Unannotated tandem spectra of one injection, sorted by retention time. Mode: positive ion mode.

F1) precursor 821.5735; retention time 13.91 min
> 98.0694=57
> 112.0854=332
> 119.0840=542
> 120.0876=53
> 141.1121=999
> 142.1149=65
> 681.4714=156
> 682.4750=70
> 722.4976=162
> 723.5004=69

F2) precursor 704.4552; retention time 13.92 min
> 119.0839=337
> 120.0877=167
> 121.0904=25
> 129.0535=22
> 158.9640=22
> 226.9509=73
> 362.9256=21
> 682.4772=13
> 683.4776=36
> 704.4569=999

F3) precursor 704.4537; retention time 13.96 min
> 119.0840=403
> 120.0871=163
> 121.0908=16
> 129.0530=20
> 135.0790=20
> 158.9639=12
> 226.9507=30
> 683.4781=42
> 704.4567=999

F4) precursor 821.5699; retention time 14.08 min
> 112.0851=340
> 119.0839=532
> 120.0872=54
> 141.1123=999
> 142.1152=63
> 679.4552=48
> 681.4716=156
> 682.4744=79
> 722.4977=165
> 723.5020=71

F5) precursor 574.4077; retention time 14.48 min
> 129.9869=519
> 133.0842=999
> 134.0875=146
> 158.9632=213
> 177.1143=238
> 205.1072=183
> 216.9208=180
> 226.9531=413
> 265.9639=203
> 371.2300=290

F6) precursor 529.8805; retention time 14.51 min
> 112.0854=202
> 133.0839=999
> 141.1137=557
> 144.0748=374
> 155.0955=223
> 158.9647=338
> 166.0907=211
> 177.1121=458
> 188.1031=213
> 327.2007=233

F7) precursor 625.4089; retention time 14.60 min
> 119.0839=999
> 120.0870=137
> 226.9534=142
> 265.9634=89
> 439.2013=109
> 495.2664=367
> 496.2697=158
> 551.3274=185
> 607.3914=204
> 608.3961=100

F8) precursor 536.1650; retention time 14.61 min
> 147.0648=460
> 149.0436=453
> 221.0842=156
> 281.0512=999
> 282.0514=220
> 283.0492=192
> 299.0614=611
> 326.9661=151
> 415.0363=349
> 503.1064=164

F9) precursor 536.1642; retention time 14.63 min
> 147.0642=540
> 149.0438=453
> 281.0508=999
> 282.0510=255
> 283.0486=171
> 299.0608=631
> 300.0618=143
> 326.9660=168
> 415.0358=315
> 416.0370=168

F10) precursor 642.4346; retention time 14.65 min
> 119.0838=999
> 120.0866=84
> 129.9863=130
> 158.9644=106
> 226.9505=112
> 283.2620=725
> 284.2655=140
> 311.2942=196
> 625.4080=103
> 640.5858=141

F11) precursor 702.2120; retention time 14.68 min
> 119.0839=374
> 223.0630=530
> 226.9517=747
> 281.0513=425
> 341.0176=279
> 355.0697=999
> 356.0706=328
> 371.1006=698
> 372.1005=301
> 429.0884=351

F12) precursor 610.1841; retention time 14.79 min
> 147.0638=151
> 221.0839=330
> 239.0956=147
> 266.9989=112
> 281.0504=225
> 285.0085=107
> 299.0612=119
> 355.0692=999
> 356.0696=310
> 357.0682=133

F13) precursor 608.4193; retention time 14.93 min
> 129.9861=36
> 221.0843=64
> 226.9504=48
> 265.9627=56
> 283.2617=55
> 355.0704=115
> 356.0693=50
> 475.3156=34
> 587.4428=40
> 608.4193=999

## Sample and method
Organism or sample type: Photorhabdus
MS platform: impact
Preparation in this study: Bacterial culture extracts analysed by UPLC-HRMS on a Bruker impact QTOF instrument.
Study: Xenorhabdus Photorhabdus GoetheUni
Keywords: Xenorhabdus, Photorhabus
